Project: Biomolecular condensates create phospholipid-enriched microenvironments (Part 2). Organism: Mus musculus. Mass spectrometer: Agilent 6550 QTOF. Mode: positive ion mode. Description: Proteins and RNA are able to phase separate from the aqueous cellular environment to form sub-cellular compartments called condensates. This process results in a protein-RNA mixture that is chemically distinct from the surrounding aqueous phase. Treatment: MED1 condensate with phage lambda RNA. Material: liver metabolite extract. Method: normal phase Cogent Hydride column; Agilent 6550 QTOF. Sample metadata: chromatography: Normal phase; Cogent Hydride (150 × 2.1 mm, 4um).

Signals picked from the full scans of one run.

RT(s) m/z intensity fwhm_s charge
73 328.3 4.2e4 30 -
73 325.3 4.0e4 31 -
73 360.3 4.0e4 5 -
73 383.4 3.7e4 42 1
73 223.2 3.6e4 44 -
74 464.3 1.0e5 8 1
74 482.3 3.5e4 8 -
74 353.3 3.4e4 35 1
76 869.4 8.4e5 7 1
76 792.6 1.7e5 5 1
76 686.6 4.7e4 7 1
76 714.6 4.5e4 4 1
77 801.6 1.7e5 8 1
77 1177.5 6.8e4 9 1
77 927.4 4.5e4 6 1
78 663.5 4.1e6 7 1
78 885.4 3.6e6 8 1
78 902.4 9.9e5 8 1
78 680.5 2.4e5 7 1
78 721.5 2.4e5 8 1
78 1345.1 2.0e5 4 -
78 1345.6 1.7e5 5 1
78 1344.6 1.1e5 5 -
78 902.9 6.6e4 6 -
78 1342.9 4.4e4 5 1
78 31.5 3.6e4 5 -
78 31.6 3.6e4 5 -
79 943.4 1.2e5 8 1
79 623.4 5.2e4 6 1
79 708.5 3.9e4 8 1
80 654.3 2.0e5 7 1
80 647.5 1.4e5 9 1
80 473.3 9.0e4 4 -
80 637.3 7.2e4 7 1
81 420.3 2.7e5 5 1
81 442.3 5.6e4 5 1
81 474.3 5.0e4 6 1
81 339.3 4.1e4 4 -
82 149.0 1.0e5 5 -
82 313.1 8.9e4 4 1
